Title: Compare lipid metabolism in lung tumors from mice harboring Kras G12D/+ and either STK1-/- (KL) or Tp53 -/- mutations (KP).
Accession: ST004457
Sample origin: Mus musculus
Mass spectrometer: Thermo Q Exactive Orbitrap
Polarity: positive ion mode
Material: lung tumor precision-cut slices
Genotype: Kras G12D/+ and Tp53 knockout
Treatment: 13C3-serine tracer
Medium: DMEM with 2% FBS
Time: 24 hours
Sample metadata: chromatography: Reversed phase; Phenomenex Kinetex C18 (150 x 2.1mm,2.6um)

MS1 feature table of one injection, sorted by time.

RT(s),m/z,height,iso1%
954,913.798,5.2e5,-
955,887.788,1.1e6,-
955,836.734,5.3e5,-
955,824.655,9.6e5,60
956,943.715,2.2e6,-
956,958.853,1.2e6,-
956,951.722,9.6e5,-
956,964.807,8.2e5,-
956,886.749,6.9e5,-
956,535.508,5.5e5,-
957,899.766,1.1e6,-
957,939.860,6.3e5,-
957,801.697,5.4e5,59
957,781.747,1.5e6,33
958,898.767,2.1e6,-
958,933.841,7.5e5,83
958,857.741,6.8e5,-
959,955.842,4.6e6,66
959,780.743,2.6e6,-
959,899.710,1.4e6,-
959,1709.465,1.0e6,-
959,947.709,7.7e5,84
959,960.800,7.4e5,-
959,935.785,7.3e5,-
959,805.749,6.3e5,-
959,950.719,1.4e6,-
959,720.649,1.1e6,45
959,912.765,5.7e5,-
960,510.496,7.3e5,-
960,937.854,5.4e5,-
960,1000.824,5.2e5,-
961,931.771,1.3e6,-
961,832.771,6.6e5,-
961,900.767,6.7e5,-
962,834.719,1.1e6,65
962,799.681,6.3e5,50
962,573.487,5.7e5,-
962,804.743,1.2e6,-
962,833.774,7.7e5,-
963,1500.996,1.1e6,45
963,1480.018,8.0e5,-
963,861.720,7.6e5,-
963,941.867,6.1e5,-
964,680.634,5.4e5,66
964,859.713,2.3e6,-
964,856.736,1.5e6,-
964,668.682,1.3e6,34
964,734.629,7.9e5,37
964,892.677,7.3e5,44
965,1479.014,1.7e6,-
965,666.675,1.7e6,-
965,667.679,1.4e6,-
965,837.734,1.3e6,57
965,934.782,1.1e6,-
965,877.769,1.1e6,-
965,1499.992,1.1e6,-
966,876.704,2.3e6,58
966,1495.036,2.1e6,94
966,699.595,1.7e6,53
966,627.534,1.6e6,38
966,959.856,5.8e5,-
966,1478.010,1.6e6,-
966,891.795,1.5e6,76
966,860.716,1.4e6,-
966,885.808,6.4e5,-
966,696.613,5.5e5,-
966,710.702,5.4e5,-
967,509.492,1.9e6,-
967,857.767,1.6e6,-
967,1680.509,5.6e6,-
967,727.565,3.9e6,71
968,852.781,5.0e6,15
968,744.592,4.2e6,65
968,890.791,2.8e6,-
968,860.769,1.4e6,60
968,830.723,1.2e6,-
968,873.694,1.7e6,62
968,1682.516,1.6e6,41
968,881.781,9.5e5,-
968,920.827,9.0e5,-
968,884.804,8.0e5,-
968,834.737,6.4e5,-
968,994.329,6.2e5,94
969,878.779,5.1e6,58
969,1684.462,3.0e6,105
969,976.832,5.6e6,71
969,1679.506,5.0e6,-
969,551.503,5.0e6,-
969,812.743,6.1e5,-
970,979.842,2.4e6,-
970,833.733,1.1e6,-
970,836.735,8.5e5,-
971,552.506,2.1e6,22
971,862.785,1.4e6,69
971,957.763,5.2e5,-
971,831.726,6.2e5,-
972,811.757,1.3e6,-
972,1532.397,1.2e6,94
972,1681.513,3.1e6,-
972,893.799,7.7e5,-
972,1509.412,5.7e5,136
972,888.827,5.3e5,-
972,1043.789,5.1e5,-
973,642.654,5.6e5,60
973,700.657,2.4e6,43
973,889.768,7.7e5,-
973,812.761,6.2e5,-
974,663.674,1.5e6,-
974,837.774,1.3e6,-
974,1531.393,1.1e6,-
974,831.745,6.0e5,-
974,1042.786,5.9e5,-
976,860.734,5.9e5,73
976,570.524,8.8e5,-
976,547.472,7.9e5,-
977,810.754,2.8e6,-
977,888.765,7.6e5,-
977,622.649,6.3e5,49
977,838.777,5.1e5,-
978,1000.735,2.8e6,73
978,930.780,2.6e6,-
978,924.773,1.6e6,-
978,998.729,1.0e6,53
978,1005.859,7.4e5,-
978,889.832,6.0e5,-
978,637.668,3.3e6,23
978,924.712,1.5e6,37
978,686.680,8.9e5,70
978,942.693,7.8e5,63
978,865.767,5.8e5,-
979,980.844,1.3e6,-
979,704.691,1.2e6,52
979,1427.995,8.6e5,-
979,939.683,7.6e5,-
979,671.503,5.3e5,67
979,933.730,1.1e6,67
979,1449.977,5.8e5,110
979,1675.476,5.2e5,-
980,923.709,2.3e6,-
980,997.726,1.6e6,-
980,1445.021,1.2e6,95
980,932.775,1.0e6,45
980,896.755,8.6e5,-
980,1016.708,6.9e5,82
980,1729.521,6.1e5,94
980,722.629,5.2e5,-
980,886.821,1.7e6,60
980,1051.913,1.0e6,72
980,851.699,9.7e5,-
980,884.807,7.4e5,-
980,1428.998,7.4e5,-
980,819.780,5.2e5,-
981,927.722,1.5e6,33
981,881.741,7.7e5,-
981,849.695,4.6e6,-
981,883.747,1.2e6,72
982,947.770,5.3e6,-
982,944.760,3.9e6,-
982,684.613,1.9e6,65
982,864.764,6.1e5,-
982,563.539,1.4e6,-
982,865.667,1.3e6,-
982,947.710,1.0e6,-
982,630.618,6.9e5,-
983,853.767,2.8e6,-
983,950.720,2.2e6,52
983,908.837,2.1e6,-
983,852.703,3.2e6,-
983,850.697,2.8e6,-
983,868.680,7.8e5,-
983,966.693,6.4e5,56
984,806.723,3.4e6,-
984,837.810,2.6e6,-
984,874.726,2.6e6,-
984,839.817,9.4e5,54
984,886.760,7.6e5,59
984,960.828,7.1e5,-
984,827.712,6.6e5,-
984,611.597,5.7e5,-
984,838.750,5.3e5,-
984,852.764,2.1e6,-
984,857.783,1.7e6,-
984,855.778,1.1e6,-
984,589.516,8.4e5,55
984,948.713,7.9e5,-
984,866.671,7.6e5,-
984,917.866,5.9e5,-
984,597.487,5.7e5,-
985,934.821,7.3e5,-
985,712.602,7.2e5,-
985,838.813,9.4e5,-
985,854.710,6.4e5,-
985,913.854,5.1e5,74
986,809.733,4.1e6,49
986,807.726,1.9e6,-
986,856.779,1.1e6,-
987,910.784,3.5e6,65
987,875.730,1.6e6,-
988,836.807,4.7e6,-
988,1471.037,2.9e6,-
988,958.822,2.0e6,-
988,853.706,1.2e6,-
988,862.750,1.2e6,-
988,625.519,8.1e5,52
988,811.740,8.0e5,-
988,801.818,6.5e5,-
988,869.681,5.3e5,-
988,1455.014,2.2e6,-
988,912.793,8.0e5,-
989,961.831,5.7e5,-
989,790.781,1.4e6,-
989,797.804,1.0e6,61
989,808.729,8.2e5,-
990,777.737,4.4e6,-
990,785.764,2.8e6,-
990,1472.041,2.6e6,-
990,784.761,1.9e6,-
990,796.800,7.0e5,-
990,775.731,3.8e6,65
990,774.727,2.9e6,-
990,1454.010,2.5e6,-
990,1475.993,1.6e6,79
990,970.734,6.2e5,-
990,564.543,5.8e5,-
991,791.784,2.1e6,67
991,909.842,8.9e5,-
991,779.744,4.9e6,56
991,905.747,3.5e6,-
991,783.757,3.3e6,-
991,601.519,3.2e6,43
991,951.810,3.0e6,-
991,998.816,2.9e6,79
991,778.741,2.8e6,-
991,959.825,1.6e6,-
991,786.767,1.6e6,-
991,795.797,1.3e6,-
991,1456.017,1.2e6,-
991,1132.313,1.1e6,49
991,955.763,9.1e5,-
991,799.812,7.9e5,-
991,1780.540,5.4e5,-
992,787.771,2.7e6,65
992,1128.315,2.5e6,102
992,941.810,1.1e6,-
992,969.731,9.1e5,-
993,953.756,3.4e6,-
993,1473.044,1.4e6,-
993,1050.927,8.2e5,-
993,1779.536,5.4e5,-
993,930.802,5.2e5,-
994,776.672,9.3e5,-
994,891.781,7.0e5,-
995,881.759,9.2e5,-
995,919.715,4.1e6,60
995,928.795,2.4e6,76
995,954.759,2.1e6,-
995,815.701,1.5e6,56
995,782.569,1.4e6,-
995,707.541,1.1e6,-
995,786.600,9.4e5,-
995,703.574,9.2e5,-
995,650.644,6.4e5,-
995,978.740,6.0e5,-
995,768.553,5.5e5,-
996,940.808,1.6e6,-
996,546.524,1.6e6,42
996,913.830,1.3e6,-
996,901.746,7.9e5,-
996,925.778,7.4e5,-
996,942.811,7.1e5,-
996,538.527,6.6e5,-
996,529.498,1.5e6,49
996,863.807,5.8e5,-
998,989.698,5.8e5,78
998,992.709,9.6e5,53
998,736.575,6.7e5,-
999,976.735,3.7e6,44
999,809.490,1.7e6,41
999,918.694,7.8e5,-
999,973.725,2.0e6,78
999,585.524,5.5e5,-
1000,628.623,9.4e5,38
1000,914.835,6.0e5,-
1000,696.649,7.9e5,54
1000,593.586,7.9e5,53
1001,860.797,3.1e6,-
1001,977.759,1.7e6,90
1001,912.823,1.4e6,-
1001,611.597,6.9e5,-
1001,784.644,1.1e6,-
1001,975.731,7.1e5,-
1001,915.682,6.0e5,71
1002,910.819,4.6e6,-
1002,841.766,1.4e6,-
1002,886.677,8.8e5,-
1002,934.766,8.8e5,-
1002,857.741,7.8e5,-
1002,537.524,1.6e6,-
1003,785.648,6.2e5,-
1004,680.691,4.0e6,-
1004,681.694,3.9e6,-
1004,861.800,2.5e6,54
1004,954.838,2.1e6,-
1004,933.763,1.4e6,-
1004,913.762,1.2e6,62
1004,842.768,7.6e5,-
1004,840.765,7.2e5,-
1004,661.615,5.6e5,-
1004,993.732,5.3e5,-
1004,682.698,3.9e6,40
1004,911.821,3.1e6,-
1004,863.747,1.6e6,47
1004,885.673,1.3e6,-
1004,724.717,6.4e5,-
1004,638.586,5.1e5,-
1005,860.752,6.6e5,-
1005,917.827,5.4e5,-
1006,710.629,1.7e6,46
1006,931.793,7.2e5,-
1009,907.772,1.7e6,50
1009,1077.929,9.2e5,-
1009,1021.795,2.4e6,70
1009,865.804,1.4e6,36
1009,1497.053,1.3e6,-
1010,627.534,1.0e6,49
1010,518.368,7.8e5,-
1010,751.636,7.8e5,48
1010,836.806,7.3e5,-
1011,841.801,5.0e6,57
1011,867.811,2.6e6,49
1011,1018.785,1.9e6,67
1011,1480.026,9.1e5,100
1011,1502.008,8.2e5,91
1011,1078.932,6.6e5,-
1011,536.512,5.4e5,-
1011,864.801,2.2e6,-
1011,859.749,1.3e6,-
1011,1498.056,1.2e6,56
1011,930.789,9.1e5,-
1011,1048.833,6.4e5,81
1012,959.746,7.7e5,-
1012,939.785,5.8e5,-
1012,656.618,5.7e5,-
1013,899.711,1.8e6,71
1013,522.524,5.5e5,-
1013,902.719,2.9e6,39
1013,692.691,1.3e6,43
1013,843.807,1.0e6,33
1013,942.693,6.2e5,-
1013,675.604,6.1e5,-
1013,865.769,5.2e5,-
1014,928.726,5.6e5,-
1015,674.680,8.3e5,-
1015,939.683,5.2e5,-
1015,926.719,2.5e6,-
1015,923.709,2.0e6,-
1015,885.730,2.0e6,-
1015,749.690,6.9e5,-
1015,933.810,6.3e5,-
1015,829.727,5.9e5,-
1016,856.739,1.4e6,-
1016,835.716,8.3e5,-
1016,725.693,1.1e6,62
1017,535.508,1.4e6,-
1017,924.713,1.2e6,41
1017,886.733,1.2e6,51
1017,760.644,9.6e5,-
1017,1267.203,5.2e5,-
1018,832.766,1.6e6,24
1018,965.699,9.1e5,-
1018,927.722,1.6e6,-
1018,1737.495,7.0e5,-
1020,647.573,2.7e6,42
1020,950.728,2.3e6,-
1020,573.487,9.7e5,42
1020,910.765,9.0e5,-
1020,894.694,6.4e5,-
1020,761.647,6.2e5,-
1020,986.853,6.2e5,67
1020,670.649,5.6e5,-
1020,912.774,5.5e5,-
1020,914.815,5.3e5,-
1020,642.618,1.7e6,52
1020,891.683,1.6e6,-
1020,836.752,1.3e6,-
1021,855.777,5.9e5,-
1022,949.725,3.6e6,-
1022,835.749,3.2e6,-
1022,895.715,2.6e6,-
1022,813.732,6.8e5,-
1022,918.812,6.7e5,-
1022,857.759,6.2e5,-
1022,824.713,5.6e5,-
1022,890.779,5.1e5,-
1022,878.719,2.4e6,-
1022,820.738,8.9e5,-
1022,722.665,8.7e5,-
1022,509.493,7.6e5,-
1022,1731.537,6.1e5,-
1022,983.866,5.0e5,-
